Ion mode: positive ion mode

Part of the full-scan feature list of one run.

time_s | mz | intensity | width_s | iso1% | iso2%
924 | 100.961 | 2.2e1 | 17 | - | -
924 | 648.643 | 1.7e1 | 3 | - | -
924 | 603.561 | 1.6e1 | 5 | - | -
924 | 623.614 | 1.1e1 | 5 | - | -
925 | 574.529 | 2.3e1 | 3 | - | -
925 | 579.568 | 1.7e1 | 5 | - | -
925 | 539.528 | 1.3e1 | 4 | - | -
925 | 552.554 | 3.3e1 | 16 | - | -
925 | 618.602 | 2.5e1 | 4 | - | -
925 | 664.676 | 1.6e1 | 10 | - | -
925 | 302.904 | 1.6e1 | 5 | - | -
925 | 547.505 | 1.5e1 | 10 | - | -
925 | 716.680 | 1.0e1 | 4 | - | -
925 | 301.152 | 8.1e0 | 5 | - | -
926 | 453.793 | 2.9e1 | 8 | - | -
926 | 565.552 | 2.0e1 | 4 | - | -
926 | 537.520 | 1.9e1 | 5 | - | -
926 | 532.479 | 1.7e1 | 5 | - | -
926 | 549.519 | 1.2e1 | 4 | - | -
926 | 158.960 | 1.1e1 | 4 | - | -
926 | 102.513 | 9.1e0 | 7 | - | -
926 | 639.166 | 9.1e0 | 4 | - | -
926 | 112.186 | 4.1e0 | 6 | - | -
926 | 534.504 | 2.9e1 | 8 | - | -
926 | 650.654 | 2.0e1 | 3 | - | -
926 | 621.651 | 1.4e1 | 3 | - | -
926 | 506.465 | 1.1e1 | 3 | - | -
926 | 585.625 | 7.1e0 | 3 | - | -
926 | 169.987 | 5.1e0 | 6 | - | -
927 | 538.541 | 3.4e1 | 3 | - | -
927 | 536.517 | 2.9e1 | 3 | - | -
927 | 562.540 | 2.8e1 | 4 | - | -
927 | 256.918 | 1.9e1 | 5 | - | -
927 | 596.606 | 1.9e1 | 5 | - | -
927 | 313.918 | 1.7e1 | 6 | - | -
927 | 637.667 | 1.2e1 | 3 | - | -
927 | 512.523 | 2.0e1 | 9 | - | -
927 | 523.497 | 1.7e1 | 3 | - | -
927 | 570.605 | 1.0e1 | 8 | - | -
927 | 147.954 | 9.1e0 | 5 | - | -
928 | 522.504 | 3.2e1 | 8 | - | -
928 | 606.602 | 2.4e1 | 6 | - | -
928 | 256.915 | 2.3e1 | 8 | - | -
928 | 244.896 | 2.1e1 | 4 | - | -
928 | 541.553 | 1.5e1 | 2 | - | -
928 | 690.702 | 1.3e1 | 5 | - | -
928 | 511.494 | 1.0e1 | 3 | - | -
928 | 613.538 | 9.1e0 | 3 | - | -
928 | 185.984 | 9.1e0 | 5 | - | -
929 | 550.542 | 3.3e1 | 8 | - | -
929 | 101.012 | 3.0e1 | 11 | - | -
929 | 286.909 | 2.7e1 | 3 | - | -
929 | 588.549 | 2.4e1 | 5 | - | -
929 | 167.984 | 1.1e1 | 4 | - | -
929 | 686.657 | 1.2e1 | 5 | - | -
929 | 102.083 | 8.4e0 | 6 | - | -
929 | 696.686 | 6.3e0 | 4 | - | -
930 | 145.959 | 3.3e1 | 10 | - | -
930 | 146.985 | 3.0e1 | 12 | - | -
930 | 526.536 | 2.6e1 | 7 | - | -
930 | 715.196 | 1.8e1 | 10 | - | -
930 | 617.573 | 9.1e0 | 7 | - | -
931 | 498.513 | 1.9e1 | 6 | - | -
931 | 927.254 | 1.4e1 | 8 | - | -
931 | 157.088 | 1.2e1 | 6 | - | -
931 | 520.496 | 2.4e1 | 13 | - | -
931 | 114.018 | 2.2e1 | 12 | - | -
931 | 560.537 | 2.1e1 | 4 | - | -
931 | 506.486 | 1.5e1 | 5 | - | -
931 | 167.993 | 1.3e1 | 5 | - | -
932 | 636.647 | 2.9e1 | 9 | - | -
932 | 635.640 | 2.3e1 | 3 | - | -
932 | 618.591 | 3.0e1 | 7 | - | -
932 | 660.642 | 2.1e1 | 6 | - | -
932 | 482.477 | 2.0e1 | 6 | - | -
932 | 546.509 | 1.8e1 | 8 | - | -
932 | 112.969 | 1.5e1 | 6 | - | -
932 | 113.516 | 1.4e1 | 6 | - | -
932 | 247.888 | 9.1e0 | 7 | - | -
932 | 483.473 | 7.1e0 | 4 | - | -
933 | 632.607 | 2.6e1 | 8 | - | -
933 | 596.617 | 2.5e1 | 5 | - | -
933 | 584.621 | 1.6e1 | 2 | - | -
933 | 102.510 | 1.0e1 | 5 | - | -
933 | 112.093 | 8.4e0 | 5 | - | -
933 | 574.537 | 2.1e1 | 4 | - | -
933 | 102.095 | 1.3e1 | 7 | - | -
933 | 716.714 | 1.2e1 | 4 | - | -
933 | 575.562 | 1.1e1 | 5 | - | -
933 | 304.897 | 1.0e1 | 5 | - | -
933 | 452.399 | 6.1e0 | 4 | - | -
934 | 578.565 | 3.4e1 | 5 | - | -
934 | 591.581 | 2.1e1 | 13 | - | -
934 | 183.963 | 1.6e1 | 8 | - | -
934 | 224.996 | 1.2e1 | 5 | - | -
934 | 639.181 | 1.0e1 | 5 | - | -
934 | 456.450 | 8.9e0 | 3 | - | -
934 | 454.447 | 8.1e0 | 4 | - | -
934 | 566.573 | 3.5e1 | 9 | - | -
934 | 115.965 | 3.3e1 | 11 | - | -
